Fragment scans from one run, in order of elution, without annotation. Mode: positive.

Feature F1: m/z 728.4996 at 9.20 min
{117.091, 3} {157.104, 1} {157.122, 1} {175.132, 4} {186.124, 1} {313.199, 2} {331.207, 2} {389.250, 3} {447.294, 4} {505.332, 3} {506.334, 1} {563.376, 2} {564.380, 1} {621.417, 2} {679.459, 2} {724.970, 5} {725.490, 9} {725.834, 9} {725.971, 2} {726.169, 6} {726.498, 3} {728.500, 100}

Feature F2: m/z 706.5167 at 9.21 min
{87.045, 26} {99.080, 11} {108.086, 39} {115.075, 26} {117.091, 69} {137.107, 21} {157.122, 29} {159.137, 6} {166.128, 10} {175.132, 51} {184.072, 7} {233.174, 22} {291.215, 8} {365.136, 100} {366.139, 15} {367.275, 5} {702.960, 42} {703.459, 28} {703.533, 14} {703.959, 12} {704.466, 7} {704.533, 8}

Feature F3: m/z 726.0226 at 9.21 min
{99.080, 9} {117.091, 45} {157.103, 27} {157.122, 19} {175.132, 48} {186.125, 25} {233.175, 24} {313.197, 16} {331.210, 18} {389.251, 39} {390.256, 10} {447.292, 43} {505.334, 35} {563.377, 26} {621.417, 27} {622.418, 11} {679.457, 26} {680.462, 10} {723.399, 25} {723.480, 43} {724.400, 15} {724.472, 100}

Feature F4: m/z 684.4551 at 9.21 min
{87.045, 3} {115.076, 2} {117.087, 2} {227.131, 2} {337.102, 3} {338.109, 2} {365.133, 3} {366.139, 5} {367.138, 4} {417.244, 2} {447.289, 2} {475.291, 2} {505.333, 3} {621.422, 2} {661.454, 4} {661.960, 6} {662.450, 2} {680.945, 25} {681.452, 17} {681.954, 4} {682.467, 4} {684.455, 100}

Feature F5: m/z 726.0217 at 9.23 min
{115.076, 19} {117.091, 91} {157.103, 34} {157.121, 32} {175.134, 87} {186.123, 45} {233.173, 38} {313.197, 23} {331.211, 24} {371.243, 25} {389.251, 57} {447.293, 70} {505.335, 63} {506.342, 21} {563.376, 60} {621.417, 51} {622.424, 23} {679.457, 36} {723.398, 45} {723.479, 80} {724.399, 26} {724.472, 100}

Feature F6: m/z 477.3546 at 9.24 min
{337.106, 3} {477.355, 100}

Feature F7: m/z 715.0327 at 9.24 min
{87.045, 15} {99.080, 22} {108.087, 25} {115.075, 46} {117.091, 100} {157.105, 23} {157.121, 26} {175.132, 70} {186.124, 17} {233.175, 36} {313.198, 18} {331.209, 26} {371.238, 16} {389.250, 67} {447.293, 74} {448.291, 17} {505.335, 56} {506.338, 14} {563.375, 55} {621.418, 45} {622.421, 13} {679.463, 37}

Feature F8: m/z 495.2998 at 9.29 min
{247.047, 1} {495.301, 100}

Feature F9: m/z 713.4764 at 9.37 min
{87.044, 7} {99.081, 4} {108.086, 7} {115.075, 6} {117.092, 8} {157.121, 4} {175.132, 9} {186.126, 2} {233.175, 5} {371.241, 2} {387.234, 3} {389.254, 4} {447.292, 7} {505.331, 4} {563.375, 4} {621.417, 4} {679.460, 5} {690.473, 4} {710.419, 3} {710.470, 2} {711.539, 2} {713.475, 100}

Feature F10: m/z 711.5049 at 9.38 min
{87.045, 69} {99.081, 53} {108.085, 65} {115.076, 45} {117.090, 100} {137.106, 42} {157.121, 44} {175.133, 90} {195.151, 31} {233.175, 56} {291.220, 26} {365.137, 99} {366.139, 86} {447.291, 58} {505.333, 46} {563.374, 48} {621.416, 31} {679.462, 44} {690.475, 60} {708.491, 30} {709.426, 67} {709.464, 94}

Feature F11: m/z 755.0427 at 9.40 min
{99.081, 25} {115.075, 34} {117.091, 100} {157.104, 46} {175.133, 93} {186.124, 75} {233.174, 62} {313.197, 29} {331.211, 31} {371.238, 22} {389.252, 74} {447.293, 84} {448.296, 22} {505.332, 65} {506.336, 25} {563.377, 76} {564.378, 23} {621.418, 61} {622.419, 23} {679.462, 51} {737.500, 38} {753.490, 31}

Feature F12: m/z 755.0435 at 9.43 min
{99.080, 25} {115.074, 26} {117.091, 100} {157.104, 43} {157.121, 37} {175.132, 94} {186.124, 56} {215.145, 26} {233.173, 40} {313.199, 26} {331.207, 29} {389.249, 84} {447.292, 95} {448.295, 24} {505.336, 89} {563.378, 83} {564.376, 26} {621.418, 66} {622.421, 20} {679.461, 56} {737.503, 33} {753.487, 21}

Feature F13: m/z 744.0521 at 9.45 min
{99.080, 22} {108.087, 27} {115.076, 68} {117.091, 100} {157.104, 29} {157.122, 33} {175.132, 68} {186.125, 20} {233.175, 34} {313.198, 22} {331.208, 23} {371.241, 18} {387.237, 24} {389.250, 74} {445.279, 23} {447.293, 81} {503.317, 22} {505.335, 68} {563.377, 67} {621.419, 49} {679.459, 47} {737.504, 37}

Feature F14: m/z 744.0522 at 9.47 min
{99.081, 24} {115.076, 79} {117.092, 100} {157.103, 22} {157.123, 39} {175.133, 71} {233.173, 27} {313.199, 24} {331.209, 27} {371.238, 21} {387.235, 28} {389.251, 60} {445.276, 30} {447.291, 76} {503.319, 26} {505.335, 63} {561.359, 22} {563.377, 50} {621.421, 52} {679.460, 39} {737.504, 33} {742.495, 35}

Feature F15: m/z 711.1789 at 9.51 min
{87.045, 26} {99.081, 28} {101.061, 25} {108.086, 73} {115.075, 21} {117.091, 70} {137.106, 36} {157.121, 38} {166.127, 24} {175.134, 62} {186.124, 28} {233.174, 25} {262.254, 37} {365.137, 100} {366.139, 90} {389.250, 19} {447.292, 22} {505.333, 19} {563.372, 21} {621.412, 14} {708.489, 18} {709.469, 35}

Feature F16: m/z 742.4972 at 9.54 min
{87.044, 5} {115.076, 10} {117.091, 3} {157.122, 2} {175.133, 2} {200.121, 3} {233.176, 2} {387.237, 3} {389.250, 3} {417.244, 2} {445.274, 3} {447.291, 4} {503.318, 2} {505.334, 3} {561.362, 2} {563.382, 2} {621.419, 3} {679.462, 5} {737.504, 4} {738.507, 2} {739.553, 3} {742.498, 100}

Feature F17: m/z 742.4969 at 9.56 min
{81.030, 2} {87.045, 6} {99.079, 2} {115.076, 5} {117.091, 3} {157.122, 3} {175.132, 4} {233.176, 2} {387.235, 2} {389.247, 2} {417.247, 2} {447.294, 4} {475.286, 2} {505.334, 2} {533.332, 2} {563.374, 3} {621.419, 2} {679.462, 4} {719.997, 2} {737.503, 3} {739.515, 2} {742.498, 100}

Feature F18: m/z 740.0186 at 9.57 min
{87.044, 97} {115.075, 80} {117.092, 67} {157.121, 42} {175.133, 34} {200.121, 52} {203.128, 48} {233.175, 28} {261.172, 28} {341.197, 28} {389.251, 32} {447.292, 33} {475.285, 29} {503.323, 31} {505.342, 30} {563.378, 53} {621.414, 53} {679.472, 40} {719.500, 42} {719.997, 37} {737.498, 100} {738.516, 34}

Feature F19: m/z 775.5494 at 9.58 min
{99.081, 27} {115.075, 30} {117.091, 100} {157.104, 30} {157.121, 47} {175.133, 80} {186.123, 42} {215.144, 17} {233.174, 33} {313.199, 25} {331.210, 23} {371.242, 19} {389.250, 67} {447.293, 79} {448.298, 17} {505.335, 57} {506.340, 18} {563.377, 50} {621.419, 58} {679.461, 37} {737.503, 27} {738.505, 16}

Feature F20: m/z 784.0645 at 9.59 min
{99.081, 26} {115.074, 30} {117.091, 85} {157.107, 41} {157.122, 56} {175.133, 99} {186.124, 59} {215.146, 28} {233.173, 48} {313.199, 33} {331.210, 30} {371.236, 25} {389.250, 85} {447.292, 100} {505.334, 99} {506.341, 31} {563.376, 85} {564.382, 24} {621.420, 82} {622.426, 31} {679.460, 58} {737.502, 40}

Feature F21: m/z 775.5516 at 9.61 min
{99.081, 18} {108.087, 16} {115.075, 40} {117.091, 100} {157.105, 33} {157.120, 34} {175.133, 77} {186.124, 27} {233.174, 36} {313.197, 20} {331.207, 29} {389.251, 68} {447.292, 73} {448.297, 19} {505.334, 62} {563.378, 51} {564.381, 16} {621.419, 52} {622.421, 17} {679.458, 48} {737.500, 33} {738.509, 17}

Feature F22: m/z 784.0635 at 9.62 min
{99.080, 25} {115.075, 28} {117.091, 100} {157.104, 50} {157.122, 41} {175.133, 79} {186.124, 64} {215.144, 23} {233.175, 52} {313.198, 24} {331.209, 21} {389.252, 74} {447.292, 85} {448.294, 21} {505.335, 83} {506.341, 30} {563.378, 77} {564.381, 22} {621.420, 54} {679.465, 36} {737.503, 48} {738.500, 21}

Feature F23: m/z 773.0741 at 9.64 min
{99.080, 28} {115.075, 50} {117.091, 100} {157.103, 33} {157.123, 30} {175.133, 79} {186.123, 26} {233.174, 37} {313.198, 20} {331.209, 29} {389.250, 69} {445.279, 20} {447.294, 75} {503.319, 18} {505.334, 70} {506.338, 17} {563.378, 59} {621.416, 55} {622.425, 19} {679.462, 48} {680.468, 18} {737.502, 35}

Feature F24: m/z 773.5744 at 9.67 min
{99.080, 24} {115.075, 57} {117.091, 100} {157.105, 29} {157.120, 31} {175.133, 76} {186.124, 33} {233.175, 43} {313.198, 21} {331.208, 22} {387.234, 29} {389.251, 63} {445.276, 27} {447.292, 78} {503.321, 23} {505.335, 71} {563.376, 60} {621.421, 49} {679.460, 40} {737.502, 33} {771.517, 44} {772.024, 47}

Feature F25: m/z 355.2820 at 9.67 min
{308.900, 9} {353.167, 5} {353.262, 8} {355.282, 100}

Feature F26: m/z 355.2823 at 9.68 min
{105.032, 6} {353.162, 5} {355.281, 100}

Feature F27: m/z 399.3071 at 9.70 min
{396.457, 12} {397.456, 5} {399.307, 100}

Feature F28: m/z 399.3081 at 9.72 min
{115.963, 3} {117.962, 3} {284.329, 3} {337.106, 3} {396.457, 16} {397.285, 3} {397.458, 4} {399.309, 100}

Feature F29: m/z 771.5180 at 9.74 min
{81.032, 2} {87.045, 9} {99.081, 3} {115.075, 8} {117.090, 5} {157.123, 4} {175.132, 5} {203.129, 3} {233.177, 3} {331.205, 2} {387.236, 3} {389.254, 4} {417.247, 2} {445.281, 2} {447.295, 3} {475.287, 2} {505.334, 4} {563.372, 4} {621.415, 4} {679.456, 4} {737.500, 4} {771.519, 100}

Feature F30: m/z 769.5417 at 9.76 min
{81.032, 27} {87.044, 100} {99.080, 32} {108.086, 25} {115.075, 69} {117.091, 96} {157.123, 61} {175.132, 63} {200.122, 61} {203.126, 35} {229.144, 29} {233.176, 27} {417.240, 37} {447.294, 29} {475.289, 43} {505.339, 25} {563.376, 34} {621.424, 27} {679.463, 36} {737.506, 40} {748.507, 37} {767.513, 50}

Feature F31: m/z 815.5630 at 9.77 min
{99.081, 3} {117.091, 6} {157.104, 1} {157.121, 2} {175.132, 4} {186.123, 4} {215.145, 2} {233.175, 2} {244.164, 2} {273.185, 1} {331.212, 2} {371.238, 2} {389.251, 4} {429.281, 2} {447.292, 6} {505.331, 5} {563.376, 5} {621.419, 4} {679.464, 3} {737.503, 4} {795.547, 2} {815.561, 100}

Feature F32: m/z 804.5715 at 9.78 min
{99.080, 22} {115.075, 31} {117.091, 100} {157.120, 36} {175.133, 65} {186.124, 24} {233.175, 47} {389.252, 47} {445.277, 15} {447.293, 69} {503.316, 20} {505.338, 58} {506.337, 21} {563.376, 51} {564.381, 18} {621.418, 52} {622.422, 18} {679.462, 31} {680.463, 20} {737.503, 40} {738.502, 18} {795.547, 25}

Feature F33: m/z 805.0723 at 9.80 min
{99.081, 22} {108.086, 16} {115.075, 38} {117.091, 100} {157.103, 35} {157.120, 42} {175.133, 78} {186.124, 35} {233.174, 35} {313.199, 21} {331.210, 22} {389.250, 60} {447.291, 72} {505.336, 70} {506.335, 21} {563.378, 53} {621.421, 49} {679.458, 49} {680.461, 18} {737.501, 39} {795.547, 32} {803.559, 19}

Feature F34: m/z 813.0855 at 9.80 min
{99.081, 32} {115.075, 30} {117.091, 100} {157.105, 41} {157.121, 44} {175.133, 80} {186.124, 67} {233.174, 41} {244.165, 33} {313.198, 25} {331.211, 28} {389.251, 82} {447.294, 82} {505.334, 81} {563.376, 78} {564.384, 28} {621.419, 90} {622.418, 25} {679.461, 60} {680.466, 25} {737.504, 49} {795.543, 41}

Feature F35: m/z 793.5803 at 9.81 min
{87.045, 37} {99.081, 31} {101.095, 8} {108.086, 79} {115.075, 45} {117.091, 100} {137.106, 35} {157.122, 62} {158.126, 8} {159.139, 11} {166.128, 25} {173.117, 9} {175.133, 86} {176.137, 12} {215.164, 7} {233.175, 42} {251.183, 11} {291.218, 16} {309.232, 12} {337.101, 9} {367.269, 13} {425.311, 8}

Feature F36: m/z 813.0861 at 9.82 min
{99.081, 46} {115.075, 45} {117.091, 100} {157.104, 45} {157.121, 53} {175.133, 97} {186.124, 61} {215.145, 35} {233.173, 63} {313.199, 23} {331.212, 32} {389.250, 79} {447.292, 100} {448.292, 25} {505.332, 96} {563.377, 85} {564.377, 34} {621.418, 97} {679.462, 79} {680.462, 25} {737.501, 69} {795.548, 46}

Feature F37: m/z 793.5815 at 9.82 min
{79.065, 7} {87.044, 29} {99.080, 29} {101.096, 6} {108.086, 70} {115.075, 44} {117.091, 82} {118.095, 10} {137.106, 29} {157.122, 46} {158.127, 7} {166.128, 17} {173.114, 6} {175.133, 100} {176.135, 8} {215.164, 7} {233.174, 31} {291.218, 12} {309.225, 7} {367.269, 8} {425.305, 10} {483.353, 7}

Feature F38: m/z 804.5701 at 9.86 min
{99.081, 23} {108.087, 20} {115.075, 42} {117.091, 100} {157.105, 25} {157.121, 40} {175.133, 74} {186.124, 28} {233.174, 42} {313.198, 20} {331.209, 27} {389.251, 60} {447.293, 74} {448.296, 20} {505.336, 56} {563.378, 55} {621.418, 50} {679.460, 48} {680.463, 21} {737.503, 38} {795.544, 27} {801.039, 22}

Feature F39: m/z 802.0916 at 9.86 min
{99.080, 34} {115.075, 47} {117.091, 100} {157.103, 40} {157.122, 49} {175.132, 94} {186.124, 42} {233.174, 60} {331.209, 35} {389.250, 67} {445.280, 29} {447.292, 89} {505.334, 85} {506.337, 24} {561.362, 23} {563.377, 71} {619.402, 22} {621.418, 59} {679.462, 59} {737.503, 42} {795.543, 31} {800.540, 89}

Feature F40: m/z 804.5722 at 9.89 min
{108.087, 34} {115.076, 85} {117.091, 85} {157.104, 39} {157.122, 53} {175.132, 97} {186.124, 46} {233.174, 46} {313.199, 31} {387.235, 28} {389.250, 77} {447.293, 95} {505.335, 96} {563.377, 87} {621.421, 60} {679.460, 57} {737.504, 58} {795.542, 37} {800.536, 30} {801.044, 100} {801.542, 75} {802.039, 31}

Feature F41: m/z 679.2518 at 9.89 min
{337.104, 50} {338.107, 9} {365.136, 100} {366.141, 22}

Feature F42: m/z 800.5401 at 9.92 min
{87.045, 7} {99.081, 6} {115.076, 14} {117.091, 17} {157.105, 6} {157.120, 8} {175.133, 15} {186.124, 6} {233.174, 11} {331.208, 6} {387.232, 5} {389.249, 11} {445.279, 5} {447.293, 12} {505.338, 9} {561.361, 5} {563.379, 9} {621.417, 9} {679.458, 9} {737.500, 9} {795.546, 9} {800.540, 100}

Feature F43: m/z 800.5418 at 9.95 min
{87.045, 6} {115.076, 8} {117.091, 12} {157.101, 4} {157.122, 6} {175.133, 11} {186.124, 4} {233.174, 5} {313.196, 4} {389.253, 8} {417.249, 4} {447.290, 9} {505.334, 8} {563.372, 7} {621.417, 11} {679.455, 5} {737.503, 4} {738.514, 4} {745.179, 5} {745.507, 4} {795.543, 5} {800.539, 100}

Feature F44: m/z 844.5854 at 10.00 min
{99.081, 2} {115.074, 2} {117.091, 6} {157.105, 4} {175.133, 4} {186.125, 4} {215.147, 2} {233.175, 4} {331.210, 2} {389.252, 6} {447.293, 6} {448.302, 2} {505.338, 8} {563.373, 4} {564.382, 2} {621.417, 6} {679.455, 5} {680.469, 3} {737.501, 4} {738.511, 2} {795.544, 4} {844.583, 100}

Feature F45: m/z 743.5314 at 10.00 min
{117.091, 34} {175.133, 29} {215.148, 21} {233.174, 24} {262.252, 100} {263.258, 24} {380.248, 20} {389.253, 23} {409.267, 28} {438.289, 25} {447.293, 36} {467.310, 26} {496.332, 27} {496.834, 21} {505.333, 24} {525.348, 30} {544.507, 31} {554.369, 21} {563.378, 22} {621.419, 19} {679.459, 28} {737.506, 33}

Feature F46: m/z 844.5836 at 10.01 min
{99.080, 2} {115.075, 2} {117.091, 7} {157.103, 4} {175.133, 4} {186.124, 3} {215.146, 2} {233.176, 3} {331.208, 3} {389.251, 5} {447.294, 7} {505.334, 6} {563.381, 6} {564.378, 2} {621.421, 6} {622.420, 3} {679.462, 4} {680.469, 2} {737.509, 4} {738.509, 2} {795.551, 3} {844.586, 100}

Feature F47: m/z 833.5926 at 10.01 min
{99.081, 41} {108.086, 21} {115.076, 57} {117.091, 100} {157.102, 31} {157.122, 39} {175.133, 95} {186.125, 35} {233.173, 61} {291.217, 21} {331.210, 22} {389.251, 63} {447.289, 78} {505.334, 69} {506.338, 28} {563.376, 77} {621.420, 58} {622.421, 26} {679.463, 56} {737.502, 39} {738.507, 20} {795.548, 29}

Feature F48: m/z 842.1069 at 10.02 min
{99.080, 33} {115.075, 36} {117.091, 100} {157.104, 39} {157.121, 42} {175.133, 98} {186.124, 63} {215.144, 37} {233.174, 61} {331.208, 36} {389.251, 76} {447.292, 85} {505.336, 81} {563.375, 72} {564.386, 31} {621.418, 83} {622.417, 27} {679.464, 70} {680.457, 38} {737.504, 61} {738.508, 34} {795.549, 46}

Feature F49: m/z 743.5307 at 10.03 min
{117.091, 28} {157.121, 17} {175.132, 29} {186.119, 17} {262.254, 100} {380.250, 18} {389.251, 19} {409.267, 37} {438.289, 50} {447.294, 43} {467.316, 28} {496.337, 20} {496.832, 20} {505.332, 26} {525.349, 32} {544.512, 30} {554.372, 16} {562.517, 26} {563.377, 23} {621.414, 20} {679.458, 17} {737.509, 30}

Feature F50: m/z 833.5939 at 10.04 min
{87.045, 23} {99.081, 37} {115.075, 57} {117.091, 100} {157.105, 39} {157.120, 49} {175.132, 81} {186.124, 33} {233.174, 53} {331.210, 24} {389.252, 51} {447.291, 76} {503.316, 26} {505.335, 65} {506.339, 24} {563.377, 60} {621.419, 54} {622.422, 25} {679.459, 58} {737.500, 51} {795.547, 28} {830.062, 27}

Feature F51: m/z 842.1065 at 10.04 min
{99.081, 37} {115.075, 42} {117.091, 100} {157.108, 37} {157.121, 52} {175.132, 94} {186.123, 50} {215.145, 46} {233.175, 66} {389.250, 85} {447.292, 92} {505.336, 95} {506.337, 34} {563.376, 98} {564.381, 32} {621.418, 94} {622.422, 35} {679.461, 89} {680.459, 27} {737.505, 70} {738.510, 29} {795.548, 43}

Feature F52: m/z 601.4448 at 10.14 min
{317.172, 26} {318.177, 4} {411.362, 100} {412.366, 31} {413.369, 6} {601.443, 6}

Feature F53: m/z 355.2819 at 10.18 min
{353.191, 7} {355.281, 100}

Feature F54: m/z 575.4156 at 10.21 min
{87.045, 26} {99.081, 15} {108.086, 30} {115.075, 21} {117.091, 27} {137.105, 7} {157.123, 15} {175.132, 22} {195.147, 8} {233.172, 12} {331.212, 15} {337.104, 13} {371.236, 9} {389.255, 14} {437.233, 7} {445.272, 7} {447.291, 19} {505.332, 13} {563.372, 17} {573.171, 9} {573.442, 9} {575.415, 100}

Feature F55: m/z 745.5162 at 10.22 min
{117.090, 10} {175.133, 8} {233.173, 8} {380.245, 9} {389.250, 14} {409.267, 18} {409.767, 10} {438.287, 16} {438.791, 8} {447.295, 15} {467.309, 16} {467.812, 8} {496.330, 14} {505.335, 12} {525.351, 8} {554.373, 9} {563.376, 10} {583.394, 8} {621.422, 11} {679.459, 14} {737.505, 11} {745.516, 100}

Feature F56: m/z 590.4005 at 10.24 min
{117.091, 4} {155.081, 3} {174.071, 7} {203.093, 6} {209.030, 3} {232.111, 5} {233.112, 3} {247.046, 6} {249.060, 6} {261.133, 5} {307.105, 3} {313.197, 3} {365.142, 4} {389.251, 3} {409.267, 4} {438.290, 3} {447.290, 5} {467.314, 3} {505.330, 5} {506.335, 3} {563.371, 4} {590.402, 100}

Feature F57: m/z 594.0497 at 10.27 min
{174.072, 23} {203.093, 19} {204.090, 10} {207.015, 9} {209.031, 18} {232.113, 13} {247.047, 12} {249.066, 15} {305.088, 11} {307.103, 13} {365.144, 11} {389.251, 8} {423.194, 9} {447.292, 12} {481.234, 11} {505.331, 12} {539.272, 10} {563.376, 21} {590.401, 39} {590.736, 100} {591.070, 52} {591.407, 21}

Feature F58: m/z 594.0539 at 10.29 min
{117.092, 8} {174.072, 34} {175.070, 13} {203.093, 21} {209.031, 14} {232.113, 15} {247.048, 13} {249.062, 30} {305.086, 9} {307.102, 14} {309.099, 10} {365.147, 17} {389.252, 9} {423.188, 17} {447.290, 10} {505.335, 12} {539.271, 8} {563.367, 8} {590.403, 29} {590.737, 100} {591.072, 71} {591.402, 21}

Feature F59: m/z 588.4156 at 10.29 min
{99.082, 21} {117.090, 43} {155.077, 34} {174.072, 100} {203.092, 72} {204.091, 33} {232.112, 56} {247.046, 21} {249.061, 60} {261.137, 24} {305.170, 27} {307.105, 27} {313.199, 30} {331.207, 25} {389.253, 39} {423.192, 27} {438.295, 25} {447.296, 33} {467.311, 21} {496.326, 22} {505.341, 37} {563.380, 34}

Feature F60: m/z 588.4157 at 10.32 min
{115.075, 18} {117.091, 25} {161.084, 21} {174.071, 100} {175.065, 19} {203.092, 64} {204.091, 38} {232.114, 70} {233.112, 18} {233.173, 23} {247.048, 23} {249.063, 38} {261.135, 35} {301.182, 29} {305.173, 26} {313.199, 17} {389.248, 27} {438.292, 33} {447.294, 36} {505.337, 33} {563.377, 32} {585.451, 23}

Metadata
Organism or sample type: Homo sapiens
MS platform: maXis
Preparation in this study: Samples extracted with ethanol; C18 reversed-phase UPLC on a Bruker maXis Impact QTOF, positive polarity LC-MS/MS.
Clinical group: healthy late preterm infant
Method: C18 RP-UPLC maXis Impact positive mode
Material: oral cavity swab
